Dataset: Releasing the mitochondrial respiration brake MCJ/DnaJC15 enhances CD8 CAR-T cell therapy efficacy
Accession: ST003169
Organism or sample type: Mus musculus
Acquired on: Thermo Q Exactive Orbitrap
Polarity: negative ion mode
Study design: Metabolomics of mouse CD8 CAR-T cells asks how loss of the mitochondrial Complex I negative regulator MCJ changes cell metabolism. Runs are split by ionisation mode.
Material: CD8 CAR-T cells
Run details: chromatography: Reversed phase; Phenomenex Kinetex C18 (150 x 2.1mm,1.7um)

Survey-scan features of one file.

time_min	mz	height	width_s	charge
0.69	182.043	1.3e5	2	-
0.70	513.041	7.5e4	1	-
0.70	241.092	5.0e5	3	-
0.70	128.960	3.6e5	3	-
0.70	156.975	3.2e5	2	-
0.70	84.991	3.2e5	4	-
0.70	68.014	2.6e5	6	-
0.70	356.940	1.8e5	3	-
0.70	278.924	1.7e5	3	-
0.70	220.966	1.5e5	2	-
0.70	98.025	1.2e5	2	-
0.70	76.988	9.7e4	1	-
0.70	268.895	9.6e4	1	-
0.70	86.025	8.1e4	2	-
0.70	299.051	7.9e4	1	-
0.70	110.970	7.9e4	1	-
0.70	94.981	6.2e4	1	-
0.70	406.866	5.6e4	1	-
0.70	114.020	5.6e4	1	-
0.70	99.020	5.5e4	1	-
0.70	116.929	2.0e5	1	-
0.70	505.988	1.3e5	1	-
0.70	157.037	1.0e5	2	-
0.70	210.937	6.7e4	1	-
0.70	84.009	5.7e4	1	-
0.71	105.017	4.7e5	2	-
0.71	104.021	2.3e5	2	-
0.71	119.947	2.1e5	1	-
0.71	324.947	5.2e5	1	-
0.71	378.918	5.0e5	1	-
0.71	205.014	2.9e5	1	-
0.71	204.018	2.2e5	1	-
0.71	300.902	2.1e5	1	-
0.71	314.919	1.3e5	1	-
0.71	302.899	9.0e4	1	-
0.71	160.038	5.7e4	1	-
0.72	172.830	6.1e5	1	-
0.72	226.966	5.5e5	1	-
0.72	130.984	3.9e5	2	-
0.72	202.987	3.8e5	1	-
0.72	372.902	3.5e5	2	-
0.72	386.917	2.7e5	1	-
0.72	454.905	2.2e5	2	-
0.72	218.946	2.0e5	2	-
0.72	343.995	1.0e5	2	-
0.72	238.997	6.1e5	1	-
0.72	108.989	6.0e5	2	-
0.72	320.886	4.8e5	1	-
0.72	204.944	4.4e5	1	-
0.72	124.984	3.9e5	1	-
0.72	136.863	3.4e5	1	-
0.72	102.934	2.9e5	3	-
0.72	160.954	2.8e5	1	-
0.72	160.939	2.7e5	2	-
0.72	102.949	2.6e5	2	-
0.72	334.902	2.4e5	1	-
0.72	189.932	1.6e5	2	-
0.72	284.918	1.4e5	1	-
0.72	112.052	1.2e5	1	-
0.72	408.908	1.0e5	1	-
0.73	134.866	5.8e5	1	-
0.73	280.941	5.6e5	2	-
0.73	209.006	4.8e5	2	-
0.73	175.983	4.8e5	2	-
0.73	236.968	4.7e5	2	-
0.73	380.913	4.1e5	1	-
0.73	294.956	3.6e5	3	-
0.73	165.999	2.8e5	1	-
0.73	256.955	2.7e5	4	-
0.73	352.918	2.1e5	1	-
0.73	116.072	2.1e5	4	-
0.73	338.916	2.1e5	2	-
0.73	250.984	1.9e5	2	-
0.73	120.989	1.8e5	2	-
0.73	308.940	1.7e5	1	-
0.73	268.953	1.5e5	1	-
0.73	382.904	1.5e5	2	-
0.73	396.920	9.2e4	1	-
0.73	376.908	5.4e5	3	-
0.73	272.937	5.3e5	2	-
0.73	334.939	5.0e5	4	-
0.73	296.948	4.1e5	2	-
0.73	88.004	3.9e5	4	-
0.73	442.910	3.9e5	2	-
0.73	338.929	3.4e5	3	-
0.73	189.994	3.1e5	3	-
0.73	348.955	2.8e5	4	-
0.73	250.908	2.8e5	2	-
0.73	121.009	2.6e5	3	-
0.73	434.911	2.5e5	3	-
0.73	208.973	2.5e5	2	-
0.73	480.917	2.3e5	3	-
0.73	225.981	2.0e5	3	-
0.73	334.976	1.7e5	1	-
0.73	368.951	1.6e5	1	-
0.73	406.917	1.5e5	1	-
0.73	221.988	1.4e5	2	-
0.73	394.927	1.2e5	2	-
0.73	416.901	1.2e5	2	-
0.73	286.930	1.1e5	2	-
0.73	484.883	1.0e5	3	-
0.74	348.913	6.0e5	3	-
0.74	488.873	5.6e5	2	-
0.74	195.968	3.8e5	3	-
0.74	426.903	3.8e5	2	-
0.74	300.932	3.6e5	2	-
0.74	368.914	3.5e5	2	-
0.74	328.898	3.3e5	2	-
0.74	324.942	2.6e5	2	-
0.74	244.942	2.6e5	2	-
0.74	456.889	2.5e5	2	-
0.74	90.998	2.4e5	1	-
0.74	229.960	2.3e5	2	-
0.74	652.893	2.3e5	3	-
0.74	360.888	2.2e5	2	-
0.74	482.893	2.1e5	2	-
0.74	446.867	1.9e5	2	-
0.74	183.971	1.9e5	3	-
0.74	410.884	1.6e5	1	-
0.74	208.963	1.5e5	4	-
0.74	462.906	1.4e5	2	-
0.74	524.894	1.4e5	2	-
0.74	310.963	1.3e5	1	-
0.74	250.954	1.3e5	2	-
0.74	343.076	1.2e5	2	-
0.74	171.103	1.1e5	3	-
0.74	242.934	5.5e5	4	-
0.74	94.993	3.4e5	3	-
0.74	317.462	3.3e5	2	-
0.74	330.898	3.1e5	2	-
0.74	167.973	3.0e5	2	-
0.74	382.930	2.9e5	2	-
0.74	91.004	2.9e5	7	-
0.74	422.914	2.5e5	3	-
0.74	412.917	2.5e5	2	-
0.74	272.914	2.4e5	2	-
0.74	380.939	2.3e5	2	-
0.74	217.989	2.3e5	2	-
0.74	390.924	2.2e5	2	-
0.74	502.889	2.1e5	2	-
0.74	268.918	1.9e5	2	-
0.74	502.858	1.9e5	2	-
0.74	470.905	1.9e5	1	-
0.74	414.915	1.9e5	1	-
0.74	167.003	1.7e5	2	-
0.74	516.853	1.5e5	2	-
0.74	370.908	1.5e5	2	-
0.74	472.909	1.4e5	3	-
0.74	542.931	1.3e5	2	-
0.74	76.983	1.2e5	2	-
0.74	488.942	1.2e5	2	-
0.74	201.071	1.1e5	3	-
0.74	634.883	1.1e5	2	-
0.74	362.928	1.1e5	2	-
0.75	358.893	5.6e5	2	-
0.75	78.998	4.1e5	3	-
0.75	584.906	3.9e5	2	-
0.75	345.897	3.4e5	3	-
0.75	356.892	2.6e5	2	-
0.75	474.862	2.2e5	2	-
0.75	414.947	2.1e5	2	-
0.75	444.867	1.9e5	3	-
0.75	303.465	1.7e5	2	-
0.75	344.913	1.5e5	2	-
0.75	342.926	1.4e5	3	-
0.75	418.883	1.4e5	3	-
0.75	264.936	1.3e5	3	-
0.75	221.992	1.3e5	2	-
0.75	472.862	1.3e5	2	-
0.75	69.009	1.2e5	7	-
0.75	390.887	1.1e5	3	-
0.75	546.883	9.2e4	1	-
0.75	588.895	4.8e5	2	-
0.75	552.916	4.0e5	2	-
0.75	358.915	3.6e5	2	-
0.75	474.884	3.5e5	2	-
0.75	598.880	3.5e5	2	-
0.75	292.965	3.4e5	2	-
0.75	630.906	3.4e5	2	-
0.75	260.944	3.4e5	4	-
0.75	330.921	3.2e5	2	-
0.75	520.867	2.7e5	2	-
0.75	208.946	2.7e5	4	-
0.75	570.885	2.5e5	2	-
0.75	598.922	2.2e5	2	-
0.75	226.974	2.1e5	3	-
0.75	686.853	2.1e5	2	-
0.75	626.875	2.0e5	2	-
0.75	266.988	1.9e5	3	-
0.75	286.953	1.7e5	2	-
0.75	278.994	1.7e5	3	-
0.75	412.887	1.7e5	2	-
0.75	504.874	1.4e5	2	-
0.75	286.936	1.3e5	2	-
0.75	157.087	1.2e5	5	-
0.75	430.898	1.1e5	2	-
0.75	126.965	6.2e5	33	-
0.75	372.937	5.0e5	3	-
0.75	446.931	4.9e5	3	-
0.75	644.885	4.5e5	2	-
